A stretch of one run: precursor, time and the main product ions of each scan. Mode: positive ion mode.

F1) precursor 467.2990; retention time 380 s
# M/Z, Abund
465.2829, 0.21
467.2979, 1.00

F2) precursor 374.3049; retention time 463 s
# M/Z, Abund
338.2903, 0.21
339.2882, 0.03
374.3026, 1.00

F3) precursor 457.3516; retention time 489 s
# M/Z, Abund
455.3347, 0.13
457.3496, 1.00

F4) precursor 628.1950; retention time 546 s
# M/Z, Abund
149.0435, 0.05
167.0555, 0.04
223.0638, 0.46
224.0649, 0.09
225.0419, 0.24
226.0476, 0.10
266.9959, 0.10
281.0509, 0.10
285.0103, 0.36
286.0110, 0.07
287.0066, 0.05
297.0852, 0.09
299.0627, 0.51
300.0614, 0.12
301.0597, 0.11
355.0706, 1.00
356.0730, 0.32
357.0650, 0.13
358.0627, 0.06
359.0275, 0.32
360.0300, 0.07
361.0317, 0.08
371.1051, 0.14
372.1055, 0.09
373.0800, 0.06
429.0905, 0.09
625.0297, 0.06

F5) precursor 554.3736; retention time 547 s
# M/Z, Abund
550.6385, 0.05
551.6307, 0.47
552.6237, 0.08
554.3728, 1.00

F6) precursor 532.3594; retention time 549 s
# M/Z, Abund
531.3993, 0.04
532.3570, 1.00
532.8580, 0.67

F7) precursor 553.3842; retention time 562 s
# M/Z, Abund
298.3451, 0.06
550.6297, 1.00
551.6320, 0.60
553.3805, 0.86

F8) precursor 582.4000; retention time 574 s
# M/Z, Abund
558.0166, 0.11
582.4023, 1.00

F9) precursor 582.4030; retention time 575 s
# M/Z, Abund
558.0148, 0.07
580.4301, 0.03
582.4030, 1.00

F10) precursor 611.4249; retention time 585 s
# M/Z, Abund
611.4237, 1.00

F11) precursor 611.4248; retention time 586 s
# M/Z, Abund
611.4235, 1.00

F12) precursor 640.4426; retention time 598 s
# M/Z, Abund
639.4091, 0.03
640.4462, 1.00

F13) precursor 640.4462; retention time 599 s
# M/Z, Abund
173.1546, 0.02
640.4449, 1.00

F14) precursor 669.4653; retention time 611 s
# M/Z, Abund
173.1588, 0.04
669.4653, 1.00

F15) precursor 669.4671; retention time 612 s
# M/Z, Abund
115.1108, 0.03
669.4673, 1.00

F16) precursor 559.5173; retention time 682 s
# M/Z, Abund
559.5199, 1.00

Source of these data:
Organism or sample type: Mus musculus
MS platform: impact
Method: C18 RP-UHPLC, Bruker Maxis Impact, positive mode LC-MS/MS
